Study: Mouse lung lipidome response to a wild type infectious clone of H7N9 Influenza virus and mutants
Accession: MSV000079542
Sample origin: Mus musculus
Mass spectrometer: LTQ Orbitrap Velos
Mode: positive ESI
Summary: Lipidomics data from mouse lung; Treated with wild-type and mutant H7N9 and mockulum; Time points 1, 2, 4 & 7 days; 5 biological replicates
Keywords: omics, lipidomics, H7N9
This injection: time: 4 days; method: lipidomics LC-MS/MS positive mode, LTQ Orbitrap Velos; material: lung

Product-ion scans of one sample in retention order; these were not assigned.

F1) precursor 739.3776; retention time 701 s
722.2889 (24), 721.6189 (100), 708.5055 (13), 707.8557 (18), 703.6166 (19), 695.7330 (11), 694.5846 (8), 693.3779 (18), 682.7139 (11), 679.2937 (16), 676.9207 (17), 665.6113 (19), 650.2936 (8), 643.4482 (12), 641.6489 (40), 639.4722 (12), 632.7251 (10), 624.0688 (12), 620.3804 (20), 594.5731 (9), 587.3498 (11), 554.4396 (38), 545.4789 (40), 537.3795 (19), 527.5705 (9), 507.4555 (9), 468.3983 (8), 457.0025 (10), 454.0944 (12), 435.2525 (15), 429.2588 (18), 411.3131 (12), 363.0253 (8), 343.2790 (8), 311.3832 (12), 237.1118 (9)

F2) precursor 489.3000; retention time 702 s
451.4894 (2), 433.2400 (24), 432.2356 (8), 400.9664 (2), 377.1781 (100), 376.1752 (54), 375.1729 (8), 333.3887 (3), 321.1154 (10), 320.1120 (10), 319.1107 (4), 314.8070 (2), 209.0013 (2), 119.8922 (2)

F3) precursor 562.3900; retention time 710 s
554.0226 (9), 545.3006 (30), 544.4796 (67), 534.3209 (9), 530.5781 (12), 527.2794 (9), 526.2301 (13), 518.8599 (16), 517.3551 (100), 516.4344 (18), 509.2763 (9), 507.9149 (9), 506.3119 (18), 504.3278 (11), 503.0956 (13), 502.2137 (18), 499.3435 (47), 498.2678 (9), 487.3595 (53), 485.2908 (23), 481.5113 (8), 474.2334 (8), 471.3585 (19), 467.5045 (8), 464.5357 (14), 461.2158 (11), 457.2078 (10), 449.2254 (18), 385.2637 (11), 345.1718 (8), 344.2762 (10), 342.2057 (8), 211.0968 (11), 207.2245 (8), 199.0345 (8), 150.9979 (14)

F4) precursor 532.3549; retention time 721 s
532.3547 (5), 487.2970 (29), 431.2346 (81), 375.1722 (100), 319.1092 (4)

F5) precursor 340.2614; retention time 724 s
325.1485 (6), 323.9966 (4), 323.1949 (25), 322.2013 (100), 312.1631 (4), 308.2580 (8), 305.2555 (11), 300.0346 (6), 299.0283 (8), 298.0552 (12), 296.9659 (3), 296.1068 (5), 295.1406 (57), 284.2498 (8), 283.3307 (4), 282.0688 (6), 277.2503 (8), 274.3341 (4), 267.2426 (26), 266.3360 (5), 265.2932 (5), 263.9133 (3), 260.1722 (6), 257.1293 (3), 252.1825 (8), 249.0714 (3), 227.1667 (3), 196.1617 (4), 191.1559 (5), 186.1013 (3), 163.1713 (6), 153.1820 (7), 151.0797 (10), 138.0765 (6), 123.0649 (7), 96.0981 (3)

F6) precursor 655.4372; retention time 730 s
637.3068 (7), 619.3435 (3), 611.3658 (2), 610.6819 (3), 607.1713 (4), 600.2773 (18), 599.2762 (100), 597.3091 (8), 592.9005 (2), 545.3099 (16), 543.1461 (7), 507.4460 (2), 369.2527 (3), 195.0405 (2)

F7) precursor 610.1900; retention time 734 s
508.2664 (3), 425.3268 (3), 418.9954 (8), 415.0367 (8), 400.9848 (14), 355.0695 (100), 344.9760 (5), 299.0616 (25), 285.0096 (39), 281.0510 (16), 266.9986 (6), 239.0946 (15), 225.0436 (3), 221.0840 (31), 167.0553 (4), 149.0448 (20)

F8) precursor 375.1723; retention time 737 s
375.1725 (52), 319.1097 (100), 263.0470 (51)

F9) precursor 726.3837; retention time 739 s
724.5179 (17), 709.2555 (39), 708.4003 (100), 707.4463 (32), 690.4506 (35), 688.1770 (34), 685.1234 (30), 682.3652 (20), 681.4662 (42), 671.1609 (15), 668.2023 (21), 667.4913 (38), 666.2169 (17), 663.4343 (25), 656.5702 (18), 650.3782 (18), 648.1467 (13), 645.5972 (17), 639.2644 (16), 634.2761 (19), 630.5142 (13), 628.5457 (53), 627.3464 (25), 626.1302 (21), 622.4258 (14), 620.2842 (22), 594.6094 (16), 585.6062 (23), 541.6074 (55), 532.4096 (18), 518.4816 (14), 455.3682 (13), 386.1546 (14), 344.2936 (22), 334.0663 (14), 240.2073 (17)

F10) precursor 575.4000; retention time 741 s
566.9048 (12), 558.2310 (20), 557.3531 (40), 539.5060 (25), 533.4115 (15), 531.1924 (8), 530.4675 (42), 529.4822 (12), 528.7172 (5), 516.3422 (6), 515.2222 (12), 512.2904 (51), 505.2794 (26), 502.2112 (7), 501.3239 (14), 494.3916 (5), 488.4429 (79), 487.5367 (28), 479.9752 (6), 478.8296 (5), 477.8264 (15), 471.2044 (100), 470.2634 (12), 461.4540 (11), 452.1674 (5), 448.3120 (5), 432.2441 (7), 428.5005 (5), 427.3772 (5), 391.2889 (5), 390.3849 (22), 291.2899 (6), 263.2602 (10), 255.1534 (6), 237.1704 (5), 211.1059 (5)

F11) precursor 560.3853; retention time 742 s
543.3365 (71), 542.4437 (42), 531.9939 (30), 525.4581 (13), 519.3054 (17), 516.3594 (33), 515.4104 (72), 504.3720 (25), 500.1888 (16), 497.2716 (35), 495.0187 (13), 488.3853 (18), 487.3050 (100), 486.4525 (46), 482.3583 (12), 479.3839 (21), 461.2024 (18), 458.4849 (10), 455.1698 (15), 435.3823 (13), 406.4276 (13), 405.3489 (10), 400.3667 (20), 388.2588 (24), 384.3292 (10), 373.1198 (32), 344.1835 (30), 341.1336 (13), 339.3683 (13), 335.3350 (12), 323.3636 (14), 310.2820 (11), 211.0855 (10), 179.1398 (22), 127.0937 (11), 123.0366 (17)

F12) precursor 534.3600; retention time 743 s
489.3037 (48), 488.2989 (5), 468.1849 (3), 466.2013 (3), 433.2404 (93), 432.2389 (37), 377.1781 (100), 376.1756 (75), 375.1712 (15), 320.1142 (6), 282.7741 (3), 184.1588 (3), 161.9140 (2), 158.1801 (3), 109.9993 (3), 108.0909 (2)

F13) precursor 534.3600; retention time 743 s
490.0464 (6), 489.3363 (100), 488.4175 (35), 487.3963 (3), 433.2809 (18), 432.2426 (10), 431.3103 (2)

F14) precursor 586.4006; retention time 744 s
572.3514 (8), 569.4894 (31), 568.2798 (15), 556.3167 (3), 552.3136 (3), 550.5225 (2), 545.2495 (16), 543.3865 (6), 541.4187 (7), 530.2947 (3), 528.4183 (3), 527.0565 (6), 526.3127 (14), 523.4666 (10), 512.4161 (2), 511.5063 (4), 510.2215 (2), 505.4019 (5), 488.0594 (7), 487.3674 (100), 486.5374 (5), 484.4899 (2), 482.5241 (4), 481.4326 (4), 477.2029 (3), 472.3322 (3), 470.4326 (4), 465.1939 (2), 431.3431 (25), 409.4191 (2), 387.4551 (4), 375.1919 (3), 184.1295 (2), 179.1293 (3)

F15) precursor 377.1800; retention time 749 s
377.1786 (100), 321.1154 (85), 320.1129 (30), 319.1100 (3), 265.0522 (18), 264.0500 (14), 263.0470 (4)

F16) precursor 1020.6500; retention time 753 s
1002.6787 (100), 990.6144 (18), 976.5693 (9), 961.5908 (20), 959.4520 (13), 935.5492 (22), 920.2838 (17), 916.9104 (23), 904.8304 (30), 888.5216 (16), 881.5929 (18), 873.4337 (11), 860.7704 (22), 856.1995 (4), 835.8380 (40), 791.6882 (8), 755.1616 (7), 694.5011 (10), 689.6379 (10), 666.3402 (11), 650.3458 (13), 577.4729 (8), 454.3013 (9), 385.1131 (19)

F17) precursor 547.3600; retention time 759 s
538.6227 (6), 530.3621 (66), 529.2825 (53), 515.2751 (4), 514.2215 (5), 502.2646 (100), 501.5419 (10), 489.3523 (6), 488.3317 (6), 487.3076 (10), 484.3958 (2), 446.2637 (3), 442.2756 (6), 406.1650 (2), 405.3564 (7), 362.3688 (23), 361.2661 (4), 341.1505 (2), 305.1316 (2), 177.0502 (3)

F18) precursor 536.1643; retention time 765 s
415.0364 (45), 359.0280 (15), 355.0692 (2), 344.9760 (24), 341.0178 (13), 326.9656 (6), 299.0617 (100), 281.0511 (83), 239.0945 (5), 225.0426 (3), 223.0633 (9), 221.0839 (11), 167.0553 (12), 149.0448 (55), 147.0655 (5)

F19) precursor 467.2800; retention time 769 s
450.3292 (100), 449.2699 (34), 435.2540 (2), 431.2079 (4), 425.1953 (3), 423.2682 (5), 422.3027 (8), 421.4050 (5), 411.2083 (3), 409.9561 (2), 409.0700 (6), 407.1512 (3), 404.3571 (4), 376.3708 (3), 349.1639 (3), 308.2566 (2), 293.2539 (2), 289.1852 (2), 253.2203 (2), 184.1559 (19), 104.0946 (9)

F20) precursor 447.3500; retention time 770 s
431.9519 (4), 430.9435 (72), 429.2425 (27), 411.3192 (4), 405.3199 (6), 402.3553 (8), 401.4339 (2), 391.2500 (6), 388.9717 (2), 384.3506 (5), 383.2468 (3), 368.1640 (2), 343.1064 (7), 307.1266 (40), 289.7828 (2), 289.0536 (100), 167.1679 (3), 149.0386 (6), 141.0265 (60), 139.0655 (2), 123.0930 (2)

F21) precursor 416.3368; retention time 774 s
416.3409 (100), 399.2501 (3), 398.2372 (4), 384.3200 (1), 380.2072 (1), 371.9061 (1), 371.2013 (13), 358.2563 (1), 357.2740 (32), 356.0830 (1), 353.1739 (6), 339.2436 (19), 337.2569 (1), 335.2981 (1), 297.1909 (1), 295.2798 (1), 283.2456 (2), 269.1506 (3), 255.1825 (6), 241.1085 (2), 237.1808 (9), 227.1427 (1), 219.1856 (5), 199.1156 (1), 157.1208 (1), 144.9876 (14), 143.9574 (1), 137.1019 (1), 103.0547 (1), 100.0802 (1), 85.0900 (2)

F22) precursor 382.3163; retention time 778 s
365.3596 (17), 364.3144 (35), 354.2998 (2), 346.9364 (4), 346.2655 (4), 340.3535 (4), 338.8113 (3), 337.2163 (44), 326.2052 (3), 325.2278 (4), 324.3549 (6), 322.2053 (4), 319.3091 (7), 312.1767 (2), 306.9713 (2), 285.1925 (4), 284.2839 (2), 175.1036 (51), 123.1075 (3), 103.0935 (100)

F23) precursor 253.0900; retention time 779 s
236.0489 (3), 235.1348 (100), 225.2360 (6), 217.1497 (11), 212.1102 (3), 211.0737 (42), 207.2307 (13), 197.1579 (7), 195.0186 (25), 193.0764 (13), 191.1931 (2), 189.1075 (3), 183.1301 (4), 179.1527 (4), 177.0951 (2), 161.0472 (3), 155.0916 (2), 151.0819 (5), 141.1033 (7), 135.0411 (2), 127.0858 (4), 125.0523 (4), 123.0477 (5), 120.9683 (2)

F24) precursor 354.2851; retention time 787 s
337.1919 (38), 336.3148 (12), 309.1793 (6), 267.0340 (3), 255.1743 (3), 175.0380 (80), 103.0521 (100)

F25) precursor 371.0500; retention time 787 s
371.0545 (5), 353.0436 (4), 329.0071 (11), 310.9968 (10), 268.9495 (8), 195.0358 (100), 192.8971 (2), 159.0145 (2), 116.9680 (15)

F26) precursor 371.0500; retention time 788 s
355.0720 (49), 354.2544 (8), 353.1399 (43), 336.2227 (2), 335.3153 (3), 329.0052 (100), 328.1604 (4), 326.2282 (10), 325.3336 (10), 311.0628 (18), 307.8925 (4), 295.0247 (7), 286.9924 (2), 283.2291 (2), 269.0714 (4), 268.3197 (11), 259.1611 (98), 255.1102 (2), 241.1601 (31), 237.1413 (2), 209.1344 (2), 195.0610 (30), 161.0366 (2), 155.0188 (2), 146.9554 (27), 129.0175 (26), 111.0866 (4)

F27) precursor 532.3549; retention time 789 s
532.3547 (5), 487.2968 (29), 431.2345 (81), 375.1721 (100), 319.1092 (5)

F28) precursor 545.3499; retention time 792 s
528.3041 (85), 527.2437 (100), 518.3641 (8), 517.2455 (10), 515.0297 (11), 510.3049 (13), 505.1176 (9), 501.2616 (18), 500.3287 (43), 487.3093 (21), 485.2342 (29), 482.5624 (39), 472.1941 (8), 469.5716 (16), 463.1344 (8), 460.2700 (9), 457.3553 (12), 454.4263 (7), 447.4052 (10), 444.3250 (12), 431.3585 (7), 424.2925 (9), 422.2759 (12), 420.4109 (7), 413.0203 (9), 407.4773 (10), 342.1265 (13), 340.1670 (9), 285.3386 (12), 281.1665 (13), 269.2937 (7), 236.2461 (10), 217.2654 (10), 205.1372 (12), 157.1457 (8), 123.0359 (8)

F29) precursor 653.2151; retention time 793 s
636.6143 (23), 635.5133 (100), 617.3265 (16), 611.5811 (8), 609.5939 (9), 608.5165 (8), 605.3455 (8), 597.3683 (38), 595.4078 (18), 593.4492 (8), 590.7208 (9), 582.1833 (7), 577.7452 (25), 572.2064 (7), 571.0291 (13), 565.3428 (9), 541.4818 (8), 537.4667 (8), 494.4555 (8), 468.4770 (48), 467.5099 (6), 465.4084 (14), 449.2787 (9), 445.7566 (6), 431.3479 (8), 423.2461 (8), 396.4145 (7), 377.3759 (10), 369.3335 (14), 368.4166 (8), 367.3251 (7), 341.3285 (15), 281.1700 (6), 205.0281 (8), 195.1791 (12), 184.0549 (22)

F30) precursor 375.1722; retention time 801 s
375.1723 (37), 319.1096 (100), 263.0469 (67)

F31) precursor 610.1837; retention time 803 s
418.9950 (10), 415.0382 (6), 400.9851 (27), 355.0697 (92), 344.9760 (13), 341.0184 (2), 326.9650 (3), 299.0620 (39), 285.0096 (100), 281.0513 (33), 268.9772 (3), 266.9987 (16), 239.0949 (21), 225.0429 (6), 221.0841 (52), 184.0735 (3), 167.0555 (9), 149.0449 (44), 147.0658 (3)

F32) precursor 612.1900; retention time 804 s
539.1034 (6), 420.9947 (5), 417.0379 (11), 415.0370 (4), 402.9836 (13), 401.9859 (4), 400.9770 (4), 357.0678 (100), 356.0706 (37), 355.0694 (69), 344.9756 (6), 335.1749 (5), 301.0587 (11), 300.0602 (8), 299.0619 (17), 287.0066 (22), 286.0091 (10), 285.0099 (24), 283.0488 (10), 282.0521 (5), 281.0509 (14), 279.1143 (19), 268.9931 (3), 266.9933 (3), 241.0893 (5), 239.0941 (15), 225.0426 (4), 223.0798 (15), 223.0503 (8), 222.0824 (8), 221.0838 (34), 184.0736 (4), 167.0551 (5), 151.0408 (5), 150.0441 (4), 149.0447 (23)

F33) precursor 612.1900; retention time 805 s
596.3125 (4), 595.1993 (100), 594.4376 (12), 579.0312 (6), 567.2635 (8), 552.4228 (3), 549.3416 (7), 531.4666 (2), 513.3693 (2), 373.0504 (6), 371.1200 (2), 357.0306 (62), 356.0123 (24), 355.0706 (39), 342.1800 (3), 283.0667 (3), 281.0914 (4), 221.0396 (3)

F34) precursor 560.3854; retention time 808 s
543.4586 (45), 542.4579 (66), 528.7121 (10), 525.1407 (15), 517.7865 (7), 515.3353 (100), 514.4493 (20), 513.1292 (8), 509.9642 (7), 502.3954 (9), 500.2560 (8), 497.2807 (55), 483.7009 (8), 479.3504 (37), 461.2425 (8), 459.2384 (24), 456.2686 (8), 455.2751 (7), 450.2764 (10), 443.3780 (13), 435.3825 (12), 430.4191 (8), 388.4333 (9), 375.3561 (9), 364.3775 (7), 343.4179 (9), 337.2491 (8), 327.1915 (7), 322.2501 (8), 321.3546 (7), 316.3019 (11), 255.8951 (9), 243.0583 (8), 209.1582 (9), 177.1179 (9), 165.1431 (7)

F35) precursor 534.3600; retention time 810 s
534.3580 (23), 489.3034 (59), 488.3007 (10), 433.2402 (100), 432.2381 (44), 431.2317 (5), 377.1783 (54), 376.1754 (47), 375.1723 (8), 340.2909 (2), 222.0135 (2), 195.0027 (6), 176.9915 (2)

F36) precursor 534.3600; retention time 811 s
516.3163 (4), 489.9292 (6), 489.3228 (100), 488.3678 (17), 433.2438 (19), 432.2764 (8)

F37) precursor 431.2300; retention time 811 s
375.1719 (29), 361.0262 (6), 343.0152 (4), 319.1093 (25), 263.0474 (7), 210.9503 (7), 208.9529 (16), 149.0449 (2), 98.9842 (100)

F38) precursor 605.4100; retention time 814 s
588.2454 (4), 587.4792 (5), 560.2697 (4), 547.3720 (100), 546.4389 (19), 545.4558 (4), 321.2782 (2), 267.2908 (4), 265.3083 (9)

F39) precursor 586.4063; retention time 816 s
577.8834 (7), 570.4957 (5), 569.4152 (100), 568.3092 (38), 551.4551 (15), 550.3327 (7), 541.2421 (47), 528.7191 (8), 526.2874 (22), 523.9977 (7), 523.2975 (43), 514.8967 (8), 513.3884 (6), 512.3083 (9), 510.4167 (7), 505.3076 (17), 500.9331 (6), 493.3531 (17), 488.2133 (6), 487.3762 (81), 480.3159 (8), 465.4596 (6), 463.4518 (8), 461.6542 (9), 445.2674 (10), 438.3800 (5), 415.3205 (9), 410.0116 (7), 387.1933 (9), 381.2262 (5), 331.0890 (7), 307.2303 (6), 179.1478 (6), 175.1375 (9), 160.1706 (5), 124.9886 (5)

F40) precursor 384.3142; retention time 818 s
375.1628 (3), 229.9557 (3), 227.1298 (5), 221.8249 (2), 187.1337 (2), 176.0581 (2), 165.0890 (3), 164.1116 (2), 163.1319 (7), 156.8098 (2), 119.0709 (4), 103.0755 (100), 92.9751 (2)
